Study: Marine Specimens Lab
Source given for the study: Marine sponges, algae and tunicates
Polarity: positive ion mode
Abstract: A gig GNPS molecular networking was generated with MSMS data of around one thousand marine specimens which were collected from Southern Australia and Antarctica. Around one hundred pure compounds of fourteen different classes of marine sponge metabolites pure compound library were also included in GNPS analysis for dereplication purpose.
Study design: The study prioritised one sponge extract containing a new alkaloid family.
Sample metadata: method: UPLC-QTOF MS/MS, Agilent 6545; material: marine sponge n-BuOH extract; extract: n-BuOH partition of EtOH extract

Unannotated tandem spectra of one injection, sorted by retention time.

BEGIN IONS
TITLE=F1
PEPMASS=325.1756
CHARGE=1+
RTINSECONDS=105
56.0669 37
58.0835 999
59.0914 449
67.0727 46
71.0700 38
84.0989 30
91.0740 33
106.0859 26
116.0929 265
117.0965 43
122.0539 26
135.0995 24
150.0757 54
174.0849 34
END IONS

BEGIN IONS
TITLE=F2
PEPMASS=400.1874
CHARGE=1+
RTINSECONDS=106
55.0705 126
58.0830 999
59.0911 715
81.0892 51
116.0918 229
157.0276 183
159.0256 151
183.0473 53
195.0440 374
196.0445 60
197.0431 198
198.0319 145
199.0362 67
317.1239 105
END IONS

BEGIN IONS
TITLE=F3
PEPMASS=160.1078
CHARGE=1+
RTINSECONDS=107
53.0476 314
55.0279 533
55.0636 322
58.0756 854
60.0685 169
63.0332 503
77.0527 999
78.0518 385
91.0702 775
104.0782 256
115.0745 293
116.0778 324
117.0783 326
120.0720 283
END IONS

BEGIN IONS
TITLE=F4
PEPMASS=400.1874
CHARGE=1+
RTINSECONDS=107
55.0630 102
58.0759 999
59.0834 602
60.0917 246
116.0901 103
157.0317 259
159.0317 91
195.0556 251
196.0598 48
197.0541 136
198.0433 97
199.0470 77
317.1600 113
319.1572 54
END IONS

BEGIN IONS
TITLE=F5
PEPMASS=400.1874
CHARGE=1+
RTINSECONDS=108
57.0502 109
58.0836 999
59.0912 541
95.0694 56
99.0622 75
116.0931 310
157.0288 242
159.0247 107
195.0435 348
197.0404 134
198.0305 125
200.0291 56
225.0568 53
317.1269 112
END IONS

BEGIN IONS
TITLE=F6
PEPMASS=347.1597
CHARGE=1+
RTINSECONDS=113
57.0892 25
58.0836 999
59.0916 313
102.0724 22
116.0927 264
121.0490 75
147.0756 25
170.0831 21
191.0937 21
252.8049 28
END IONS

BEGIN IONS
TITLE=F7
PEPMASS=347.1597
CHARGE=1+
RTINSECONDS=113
57.0888 29
58.0826 999
59.0899 526
96.1006 36
97.0894 26
99.0619 44
116.0916 188
121.0480 63
128.0716 52
129.0768 25
131.1140 40
145.0780 27
173.1136 50
212.1242 42
END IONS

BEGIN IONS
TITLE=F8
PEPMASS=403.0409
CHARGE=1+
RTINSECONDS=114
58.0832 999
59.0910 205
99.0644 29
116.0926 380
131.1136 25
179.0368 161
181.0332 54
204.0451 30
205.0516 149
206.0609 129
207.0534 53
265.0742 34
283.9711 60
285.9684 75
END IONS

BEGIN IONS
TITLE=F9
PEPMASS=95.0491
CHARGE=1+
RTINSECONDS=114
50.0260 65
51.0324 999
51.9490 111
54.0101 31
55.9449 32
65.0510 29
77.0514 152
END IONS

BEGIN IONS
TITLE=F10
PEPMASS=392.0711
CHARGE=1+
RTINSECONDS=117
58.0824 999
59.0899 328
71.0676 36
91.0763 62
92.0822 157
116.0905 189
120.0780 270
121.0830 30
145.0857 187
146.0940 121
147.0741 40
147.1014 197
148.1032 37
273.0002 41
END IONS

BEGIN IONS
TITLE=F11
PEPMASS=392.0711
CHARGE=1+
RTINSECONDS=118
58.0827 999
59.0904 301
71.0668 92
71.0780 41
91.0721 62
92.0808 184
116.0920 113
120.0783 366
121.0485 49
145.0833 92
146.0939 181
147.1029 176
272.9971 41
279.1809 42
END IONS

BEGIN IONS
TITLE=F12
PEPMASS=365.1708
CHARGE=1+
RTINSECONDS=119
55.0722 40
58.0829 999
59.0899 340
77.0555 30
116.0916 381
117.0914 28
130.1087 23
131.1182 28
147.0880 51
147.1076 24
160.0736 48
185.0817 26
190.0772 26
201.1129 28
END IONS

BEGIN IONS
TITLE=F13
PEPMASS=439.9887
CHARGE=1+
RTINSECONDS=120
56.0675 53
58.0831 999
59.0670 57
59.0912 782
116.0926 313
131.1127 39
144.1102 39
185.9887 77
187.9898 69
213.9834 104
215.9835 95
241.0075 146
242.0000 79
243.0038 214
END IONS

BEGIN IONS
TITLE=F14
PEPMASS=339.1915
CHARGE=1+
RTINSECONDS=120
58.0841 999
59.0916 280
79.0723 43
108.0993 32
116.0940 204
121.0499 30
128.0842 23
130.1096 39
160.1108 31
175.1314 20
202.1286 21
END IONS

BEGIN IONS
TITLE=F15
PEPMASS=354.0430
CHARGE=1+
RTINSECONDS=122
58.0837 999
59.0913 320
71.0669 23
116.0931 238
131.1155 21
END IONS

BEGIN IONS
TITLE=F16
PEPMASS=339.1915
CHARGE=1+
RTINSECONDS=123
55.0720 41
58.0843 999
69.0934 36
79.0726 81
81.0926 47
83.0697 39
84.1006 43
99.0655 57
116.0927 329
117.0950 72
119.0945 45
121.0568 36
141.0917 37
205.0848 40
END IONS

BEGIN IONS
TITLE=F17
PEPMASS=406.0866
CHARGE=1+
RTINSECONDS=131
56.0592 87
58.0762 999
59.0833 432
60.0918 123
99.0617 79
106.0982 90
116.0931 179
134.0978 417
135.1036 96
138.0470 110
143.1097 61
144.1310 66
161.1259 140
277.9445 68
END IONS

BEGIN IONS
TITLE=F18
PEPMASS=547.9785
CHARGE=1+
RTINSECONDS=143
58.0830 999
59.0907 239
116.0915 239
126.0490 38
131.1111 50
135.0982 37
199.1667 37
275.9887 84
302.0005 80
303.0093 95
305.0418 53
324.1367 37
362.0199 47
533.2463 45
END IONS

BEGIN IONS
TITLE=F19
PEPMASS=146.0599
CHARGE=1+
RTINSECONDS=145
51.0213 180
65.0365 927
66.0394 126
75.0212 621
76.0160 143
77.0375 825
78.0381 119
89.0344 107
90.0447 464
91.0521 999
101.0352 447
102.0373 85
116.0479 103
117.0591 345
END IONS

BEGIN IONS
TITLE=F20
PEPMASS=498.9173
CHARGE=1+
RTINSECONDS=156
58.0661 155
59.0725 128
85.0284 38
195.9718 36
274.8907 72
276.8856 92
345.8613 36
347.8599 75
353.8087 328
354.8117 39
355.8074 999
356.8061 85
357.8038 258
406.8713 41
END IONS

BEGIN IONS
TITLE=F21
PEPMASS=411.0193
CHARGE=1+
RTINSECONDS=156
58.0656 209
59.0731 327
85.0287 48
229.9323 116
230.9415 102
231.9303 88
232.9382 47
256.9532 55
257.9650 82
259.9582 61
265.9094 495
267.9065 999
269.9021 106
293.9216 79
END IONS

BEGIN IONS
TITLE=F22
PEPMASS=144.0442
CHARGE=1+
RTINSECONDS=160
58.0635 55
62.0119 26
63.0208 554
65.0393 33
66.0337 23
77.0349 23
79.0514 29
89.0366 999
90.0405 54
91.0521 80
101.0349 27
115.0385 89
115.0482 76
116.0470 142
END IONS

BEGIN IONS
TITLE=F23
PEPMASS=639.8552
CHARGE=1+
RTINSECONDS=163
58.0840 999
59.0915 146
116.0934 141
131.1167 88
499.8824 39
501.8814 63
557.9462 27
559.9459 86
560.9491 28
639.8605 21
END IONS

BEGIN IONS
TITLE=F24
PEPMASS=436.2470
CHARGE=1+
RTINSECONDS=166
58.0249 999
59.0324 263
60.0398 193
67.0115 236
105.0211 247
107.0010 269
116.0212 270
138.0029 367
145.0112 209
205.0321 883
211.0183 214
211.0562 579
297.0554 793
298.0624 198
END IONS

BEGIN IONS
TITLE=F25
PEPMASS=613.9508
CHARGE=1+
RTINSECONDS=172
58.0635 999
59.0709 498
60.0785 113
99.0425 87
108.9602 46
110.9539 53
116.0683 127
117.0539 43
283.0346 64
458.8803 39
577.9746 275
578.9769 47
579.9689 286
580.9696 45
END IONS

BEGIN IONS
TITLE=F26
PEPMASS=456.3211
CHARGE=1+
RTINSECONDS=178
57.0681 364
67.0525 168
69.0668 89
71.0831 331
81.0680 168
85.0249 63
93.0655 69
105.0688 68
121.0992 75
139.1078 62
144.0660 254
161.0682 999
162.0702 77
183.1389 89
END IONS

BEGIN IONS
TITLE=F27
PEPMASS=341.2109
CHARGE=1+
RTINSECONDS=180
54.9780 556
55.0153 699
67.0120 999
69.0269 349
79.0085 996
81.0241 672
91.0072 742
95.0360 363
105.0201 791
119.0378 369
129.0169 758
131.0350 601
143.0321 567
181.0479 460
END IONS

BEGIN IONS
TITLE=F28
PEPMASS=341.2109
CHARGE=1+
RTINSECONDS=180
55.0133 860
67.0115 887
72.9844 508
79.0086 825
81.0231 602
84.9923 377
91.0081 728
105.0203 726
107.0009 417
131.0342 999
133.0499 613
141.0201 349
159.0665 350
181.0462 379
END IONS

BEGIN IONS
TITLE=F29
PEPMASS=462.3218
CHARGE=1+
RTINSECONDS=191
55.0149 184
56.9922 111
57.0298 152
67.0113 151
69.0272 113
71.0439 132
79.0094 120
81.0240 200
83.0396 104
93.0231 94
95.0388 95
109.0526 115
119.0340 96
138.0040 999
END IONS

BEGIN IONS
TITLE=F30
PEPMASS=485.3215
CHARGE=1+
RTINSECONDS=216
55.0542 599
57.0701 815
59.0740 559
67.0547 830
69.0712 890
79.0530 922
83.0875 999
92.0566 753
117.0694 757
126.0601 618
131.0874 888
161.0651 575
161.0917 598
177.1811 650
END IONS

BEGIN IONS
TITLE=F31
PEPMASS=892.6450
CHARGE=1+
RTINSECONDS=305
81.0317 80
84.0159 100
117.0907 91
185.0423 62
201.0353 170
203.0490 58
312.1122 63
313.1282 80
432.3790 103
433.3838 63
516.4359 61
694.4850 65
695.4755 58
892.6416 999
END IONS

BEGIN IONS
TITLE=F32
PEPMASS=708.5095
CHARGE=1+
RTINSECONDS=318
57.0700 141
383.1404 126
439.2010 355
440.1981 143
495.2676 999
495.4977 51
496.2673 328
497.2718 224
551.3281 901
552.3309 503
553.3286 49
607.3818 359
608.3909 217
664.4447 68
END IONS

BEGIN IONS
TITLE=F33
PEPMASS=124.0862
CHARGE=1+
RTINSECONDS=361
51.9388 205
52.9394 160
57.0499 164
57.9347 999
62.9614 248
66.0357 118
77.0358 62
79.0348 24
82.0552 87
84.0476 214
94.0610 174
95.0590 166
110.0800 123
END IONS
